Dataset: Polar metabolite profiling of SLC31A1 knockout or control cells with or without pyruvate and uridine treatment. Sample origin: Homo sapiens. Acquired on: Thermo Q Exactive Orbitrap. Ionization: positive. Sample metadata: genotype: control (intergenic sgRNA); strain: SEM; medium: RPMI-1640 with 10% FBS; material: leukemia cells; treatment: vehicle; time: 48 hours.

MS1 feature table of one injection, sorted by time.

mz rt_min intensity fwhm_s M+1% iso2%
363.055 12.53 1.8e5 17 15 -
369.248 12.53 1.4e5 22 20 -
406.097 12.53 1.3e5 20 16 -
451.049 12.53 4.6e4 25 - -
530.116 12.53 2.6e4 29 - -
258.061 12.53 2.6e4 14 - -
385.037 12.56 8.7e4 18 - -
433.038 12.56 3.5e4 35 - -
345.043 12.56 3.1e4 17 - -
380.081 12.58 8.5e4 17 - -
434.128 12.58 3.3e4 17 - -
401.010 12.58 2.8e4 12 - -
572.143 12.58 2.4e4 17 - -
377.031 12.61 6.4e4 17 - -
408.112 12.61 6.3e4 17 - -
405.026 12.61 3.8e4 14 - -
451.070 12.61 2.6e4 56 - -
551.125 12.63 6.1e4 18 - -
386.995 12.66 9.7e4 17 - -
598.067 12.66 9.3e4 12 - -
405.008 12.66 5.5e4 19 - -
394.096 12.66 4.8e4 20 - -
422.035 12.66 2.8e4 19 - -
286.055 12.66 2.6e4 14 - -
539.086 12.68 3.4e4 31 - -
603.023 12.68 3.4e4 11 - -
408.977 12.68 2.6e4 12 - -
331.029 12.71 1.5e5 17 14 -
393.003 12.71 1.3e5 17 - -
396.076 12.71 5.7e4 17 - -
313.018 12.71 2.6e4 14 - -
534.131 12.74 8.8e4 37 - -
470.039 12.74 2.6e4 15 - -
347.071 12.76 1.2e5 14 - -
600.139 12.76 4.0e4 103 - -
535.093 12.76 3.4e4 42 - -
387.053 12.79 2.7e4 56 - -
276.993 12.79 2.6e4 15 - -
161.129 12.84 3.3e5 23 7 -
144.102 12.86 1.2e5 25 - -
373.036 12.86 3.4e4 26 - -
556.141 12.86 3.4e4 17 - -
561.102 12.86 3.1e4 57 - -
520.105 12.89 6.1e4 20 - -
368.081 12.89 3.7e4 36 - -
621.314 12.89 2.5e4 23 - -
605.095 12.89 2.5e4 40 - -
552.121 12.92 4.1e4 28 - -
348.055 12.92 3.1e4 26 - -
295.040 12.94 3.1e4 12 - -
190.993 12.94 2.9e4 19 - -
356.081 12.97 1.3e5 20 - -
172.982 12.97 1.1e5 19 - -
533.114 12.97 3.7e4 46 - -
384.112 12.97 3.1e4 20 - -
339.054 12.99 1.5e5 31 - -
457.058 12.99 4.0e4 45 - -
233.041 12.99 2.7e4 19 - -
175.144 13.02 2.9e4 19 - -
158.118 13.02 2.6e4 333 - -
386.092 13.02 2.5e4 15 - -
678.124 13.04 2.9e4 17 - -
391.048 13.07 4.1e4 22 - -
573.104 13.07 2.6e4 23 - -
234.982 13.10 1.2e5 23 - -
338.071 13.15 1.3e5 20 15 -
343.026 13.15 1.0e5 15 - -
102.074 13.17 3.6e4 49 - -
174.205 13.17 2.6e4 100 - -
406.096 13.22 6.3e4 19 - -
411.052 13.25 3.9e4 19 - -
988.522 13.28 4.8e4 22 - -
203.103 13.30 1.4e5 62 - -
380.128 13.30 5.6e4 14 - -
388.022 13.30 4.4e4 17 - -
276.071 13.33 3.1e5 11 10 -
258.061 13.33 1.3e5 12 - -
230.113 13.33 7.5e4 137 - -
347.071 13.33 6.5e4 15 38 -
322.061 13.33 6.1e4 8 - -
339.102 13.33 5.0e4 12 - -
660.170 13.33 4.8e4 11 - -
344.036 13.33 4.5e4 12 - -
654.129 13.33 4.3e4 12 - -
344.041 13.33 3.3e4 8 - -
156.029 13.33 3.1e4 19 - -
152.034 13.33 3.0e4 17 - -
988.761 13.33 2.7e4 14 - -
150.055 13.33 2.6e4 227 - -
177.066 13.33 2.4e4 65 - -
194.045 13.35 3.1e5 12 11 -
366.039 13.35 2.8e5 15 10 -
286.055 13.35 2.0e5 9 10 -
212.055 13.35 2.0e5 12 - -
385.072 13.35 8.7e4 14 27 -
240.050 13.35 6.6e4 11 - -
441.134 13.35 5.4e4 12 - -
362.029 13.35 5.4e4 9 - -
176.034 13.35 5.1e4 9 - -
425.139 13.35 4.7e4 9 - -
166.050 13.35 4.7e4 14 - -
422.035 13.35 4.7e4 12 - -
382.014 13.35 4.4e4 15 - -
407.053 13.35 4.3e4 14 - -
400.052 13.35 4.1e4 8 - -
687.104 13.35 4.1e4 11 - -
988.585 13.35 3.8e4 19 - -
464.003 13.35 3.7e4 9 - -
681.096 13.35 3.5e4 6 - -
222.040 13.35 3.4e4 11 - -
73.902 13.35 3.2e4 8 - -
129.018 13.35 3.1e4 12 - -
299.087 13.35 2.9e4 8 - -
438.086 13.35 2.9e4 28 - -
138.019 13.35 2.7e4 11 - -
557.072 13.35 2.7e4 28 - -
426.050 13.35 2.6e4 12 - -
988.406 13.35 2.6e4 19 - -
993.903 13.35 2.6e4 34 - -
401.049 13.35 2.5e4 11 - -
187.181 13.35 2.4e4 217 - -
100.087 13.38 1.8e5 40 - -
371.314 13.38 3.1e4 361 - -
514.103 13.38 2.5e4 143 - -
456.097 13.40 8.7e4 17 15 -
481.081 13.40 7.5e4 20 - -
988.641 13.40 4.8e4 20 - -
503.064 13.43 5.9e4 45 - -
461.054 13.43 2.9e4 33 - -
365.008 13.43 2.6e4 31 - -
582.128 13.46 2.6e4 42 - -
443.094 13.51 3.2e4 19 - -
246.181 13.53 1.1e5 19 - -
84.081 13.53 3.8e4 25 - -
154.124 13.59 1.1e5 22 - -
136.100 13.59 4.7e4 19 - -
137.117 13.59 3.7e4 20 - -
199.091 13.61 4.9e4 22 - -
154.130 13.61 3.2e4 14 - -
191.077 13.61 3.1e4 25 - -
148.116 13.64 3.2e4 22 - -
90.094 13.66 4.4e4 19 - -
366.065 13.69 3.1e5 20 16 -
412.071 13.69 5.5e4 17 - -
386.995 13.69 4.1e4 17 - -
371.021 13.71 1.7e5 17 13 -
349.039 13.71 7.0e4 19 - -
988.463 13.71 2.7e4 28 - -
393.003 13.74 5.5e4 20 - -
394.096 13.74 2.7e4 17 - -
714.722 13.79 5.2e4 28 - -
857.462 13.79 3.1e4 17 - -
714.971 13.82 3.5e4 16 - -
857.564 13.82 3.2e4 12 - -
857.362 13.82 2.7e4 6 - -
396.075 13.84 3.3e4 37 - -
343.026 13.90 7.3e4 12 - -
401.031 13.90 5.8e4 19 - -
281.029 13.90 3.8e4 25 - -
70.065 13.92 1.1e5 8 - -
560.106 13.92 6.8e4 20 28 -
779.694 13.92 4.0e4 28 - -
110.060 13.92 2.9e4 190 - -
779.785 13.92 2.7e4 23 - -
175.109 13.95 1.7e5 22 - -
321.044 13.95 5.0e4 14 - -
489.086 13.95 2.5e4 12 - -
175.057 13.97 1.0e5 8 - -
714.554 13.97 4.8e4 15 92 -
779.603 13.97 4.1e4 40 - -
714.638 14.00 9.1e4 18 - -
185.118 14.00 6.3e4 9 - -
452.321 14.00 4.5e4 425 - -
627.116 14.00 4.2e4 17 - -
565.062 14.00 2.7e4 22 - -
331.001 14.00 2.5e4 307 - -
138.105 14.02 8.7e4 8 - -
175.104 14.02 3.9e4 22 - -
153.091 14.02 2.6e4 109 - -
175.113 14.05 3.7e5 14 - -
218.186 14.05 7.4e4 43 - -
116.107 14.05 4.6e4 25 - -
73.063 14.05 4.0e4 12 - -
714.471 14.05 3.8e4 17 175 -
256.175 14.05 3.1e4 65 - -
159.113 14.05 2.7e4 323 - -
163.050 14.05 2.4e4 309 - -
70.065 14.08 2.3e5 20 - -
219.083 14.08 2.0e5 22 - -
253.096 14.08 1.1e5 23 - -
185.120 14.08 9.8e4 8 - -
75.075 14.08 6.3e4 9 - -
213.075 14.08 5.6e4 20 - -
238.115 14.08 5.4e4 28 - -
74.023 14.08 4.9e4 9 - -
237.081 14.08 4.1e4 25 - -
393.290 14.08 3.9e4 416 - -
229.091 14.08 3.9e4 25 - -
235.057 14.08 3.8e4 26 - -
484.092 14.08 3.2e4 19 - -
131.129 14.08 3.1e4 22 - -
166.086 14.08 2.7e4 240 - -
193.159 14.08 2.7e4 124 - -
175.111 14.10 3.1e5 18 - -
185.119 14.10 8.8e4 25 - -
212.212 14.10 7.7e4 478 - -
175.133 14.10 4.0e4 17 - -
709.929 14.10 3.7e4 31 - -
227.184 14.10 3.3e4 115 - -
87.079 14.10 3.2e4 18 - -
96.081 14.10 2.6e4 253 - -
714.973 14.10 2.5e4 22 - -
175.058 14.13 1.1e5 20 - -
179.090 14.13 6.0e4 20 - -
219.109 14.13 5.0e4 20 - -
187.131 14.13 4.1e4 20 - -
391.051 14.13 4.0e4 26 - -
371.211 14.13 3.2e4 12 - -
259.075 14.13 2.6e4 19 - -
180.074 14.13 2.4e4 22 - -
175.127 14.15 3.5e5 19 - -
175.125 14.15 3.1e5 14 - -
184.130 14.15 1.7e5 23 - -
207.109 14.15 1.6e5 22 - -
116.071 14.15 1.4e5 32 - -
138.105 14.15 1.1e5 17 - -
75.075 14.15 7.5e4 11 - -
157.108 14.15 7.2e4 25 - -
175.131 14.15 6.8e4 18 - -
779.512 14.15 5.6e4 28 - -
311.179 14.15 4.1e4 346 - -
126.128 14.15 3.3e4 344 - -
177.119 14.15 3.3e4 25 - -
277.200 14.15 2.6e4 288 - -
167.104 14.18 1.0e5 22 - -
175.107 14.18 7.4e4 22 - -
73.063 14.18 3.9e4 11 - -
779.421 14.18 3.7e4 17 - -
159.096 14.18 3.7e4 25 - -
185.195 14.18 3.2e4 23 - -
245.194 14.18 2.5e4 130 - -
175.138 14.18 2.4e4 20 - -
98.096 14.20 3.6e4 371 - -
214.180 14.20 3.5e4 326 - -
122.084 14.20 2.7e4 28 - -
521.063 14.23 5.8e4 17 - -
445.977 14.23 2.9e4 204 - -
710.073 14.26 3.7e4 36 - -
263.104 14.26 2.5e4 34 - -
175.113 14.28 1.7e5 12 - -
175.179 14.28 7.3e4 17 - -
163.071 14.28 5.7e4 102 - -
205.086 14.28 2.6e4 51 - -
241.155 14.31 4.6e4 411 - -
88.076 14.39 3.2e5 16 - -
509.076 14.39 2.7e4 30 - -
185.165 14.41 3.6e4 396 - -
212.165 14.41 3.3e4 350 - -
709.786 14.44 3.8e4 23 - -
211.169 14.44 2.5e4 129 - -
88.076 14.46 3.8e5 333 - -
526.104 14.46 7.8e4 42 - -
186.197 14.46 5.8e4 321 - -
531.059 14.46 5.2e4 47 - -
189.135 14.52 9.8e4 23 - -
198.185 14.52 2.6e4 70 - -
419.061 14.54 3.9e4 16 - -
168.123 14.59 2.5e4 326 - -
156.150 14.62 3.0e4 208 - -
456.937 14.67 8.2e4 19 18 -
193.144 14.67 3.3e4 370 - -
157.134 14.75 7.0e4 398 - -
227.212 14.75 2.8e4 245 - -
273.254 14.77 2.4e4 126 - -
262.888 14.80 3.4e4 14 - -
175.181 14.80 2.7e4 17 - -
257.933 14.83 7.7e4 19 - -
284.197 14.85 4.4e4 120 - -
159.149 14.88 5.7e4 382 - -
190.119 14.88 2.7e4 30 - -
184.181 14.90 2.0e5 457 - -
152.047 14.90 1.7e5 671 - -
141.139 14.90 1.2e5 524 8 -
828.085 14.90 3.4e4 37 - -
436.341 14.90 2.8e4 71 - -
505.063 14.98 5.6e4 12 - -
200.165 15.03 3.4e4 276 - -
188.129 15.03 2.5e4 327 - -
552.102 15.11 2.6e4 16 - -
498.109 15.19 6.3e4 16 - -
798.993 15.19 3.4e4 33 - -
503.065 15.19 2.7e4 19 - -
172.133 15.27 1.1e5 476 - -
221.003 15.27 2.5e4 93 - -
289.248 15.37 2.8e4 110 - -
206.114 15.81 4.4e4 31 - -
142.123 15.81 3.1e4 341 - -
185.184 15.81 2.6e4 223 - -
152.071 15.86 3.3e4 336 - -
102.055 15.89 2.3e5 12 - -
97.991 15.91 2.9e4 333 - -
236.124 15.99 2.8e4 25 - -
709.786 16.02 2.4e4 39 - -
220.925 16.04 3.1e4 166 - -
552.101 16.07 3.8e4 19 27 -
102.055 16.10 2.4e5 47 7 -
180.045 16.15 9.8e4 362 - -
274.994 16.17 8.0e4 170 - -
352.971 16.17 3.5e4 129 - -
300.976 16.17 2.7e4 51 - -
400.886 16.20 4.8e4 185 - -
367.093 16.22 3.1e4 34 - -
119.090 16.22 2.6e4 19 - -
311.944 16.25 3.3e4 117 - -
182.078 16.28 1.5e5 273 - -
346.981 16.28 3.9e4 140 - -
124.041 16.28 3.7e4 196 - -
335.944 16.28 2.9e4 107 - -
293.989 16.28 2.7e4 145 - -
146.092 16.30 6.0e4 45 - -
294.227 16.30 3.2e4 387 - -
162.087 16.35 4.1e4 48 - -
334.960 16.38 3.4e4 165 - -
177.106 16.41 3.4e4 28 - -
139.018 16.46 8.7e4 392 - -
256.984 16.56 3.7e4 148 - -
280.983 16.61 5.9e4 142 - -
163.033 16.64 4.1e4 185 - -
163.071 16.69 1.1e5 31 - -
322.909 16.69 6.2e4 170 - -
370.981 16.69 2.8e4 146 - -
278.903 16.72 3.6e4 148 - -
440.942 16.74 4.1e4 26 - -
141.051 16.77 3.8e4 270 - -
575.086 16.82 2.9e4 28 - -
353.954 16.85 3.1e4 135 - -
158.165 16.90 1.9e5 116 10 -
239.027 16.90 4.5e4 156 - -
293.005 16.92 4.7e4 124 - -
393.946 16.95 7.7e4 128 - -
75.055 16.95 5.1e4 461 - -
304.899 16.95 3.4e4 159 - -
298.993 16.95 2.9e4 166 - -
175.090 16.98 4.7e4 217 - -
390.876 17.00 3.4e4 100 - -
250.994 17.00 2.6e4 110 - -
135.102 17.03 3.0e4 316 - -
215.028 17.03 2.5e4 101 - -
197.017 17.05 9.8e4 160 - -
375.936 17.05 8.3e4 148 - -
119.040 17.05 4.1e4 124 - -
200.088 17.05 2.6e4 140 - -
351.936 17.08 1.1e5 120 16 -
378.899 17.08 5.2e4 132 - -
198.001 17.11 5.2e4 129 - -
165.071 17.11 2.7e4 248 - -
78.956 17.11 2.4e4 64 - -
142.948 17.18 6.5e4 230 - -
244.933 17.18 4.7e4 145 - -
218.936 17.18 2.6e4 142 - -
221.017 17.21 6.8e4 190 - -
273.960 17.21 4.9e4 106 - -
375.902 17.21 3.4e4 48 - -
297.959 17.24 8.3e4 123 - -
135.077 17.24 5.2e4 33 - -
376.899 17.24 2.6e4 45 - -
161.050 17.26 1.5e5 124 - -
452.880 17.29 7.2e4 107 - -
374.902 17.34 1.9e5 81 - -
143.040 17.34 1.7e5 155 - -
160.901 17.34 2.9e4 56 - -
315.970 17.37 7.6e4 81 - -
179.061 17.39 6.2e4 93 - -
418.892 17.39 4.7e4 67 - -
140.959 17.39 4.4e4 75 - -
300.884 17.39 3.1e4 51 - -
202.918 17.39 2.4e4 39 - -
438.840 17.42 5.3e4 50 - -
219.983 17.42 3.3e4 42 - -
203.956 17.42 3.0e4 56 - -
161.999 17.42 2.9e4 50 - -
460.823 17.42 2.4e4 36 - -
164.930 17.44 9.6e4 39 - -
378.873 17.44 5.5e4 22 - -
422.866 17.44 4.7e4 53 - -
137.050 17.44 3.5e4 78 - -
344.891 17.44 3.5e4 58 - -
237.993 17.44 3.0e4 53 - -
146.926 17.44 2.8e4 26 - -
360.864 17.44 2.5e4 37 - -
186.944 17.47 1.8e5 28 14 14
226.937 17.47 1.4e5 11 - -
296.925 17.47 1.3e5 39 - -
250.892 17.47 1.0e5 24 - -
218.949 17.47 8.6e4 9 - -
184.920 17.47 6.1e4 17 - -
362.897 17.47 6.0e4 12 - -
202.934 17.47 4.7e4 16 - -
266.915 17.47 4.5e4 30 - -
400.855 17.47 4.1e4 14 - -
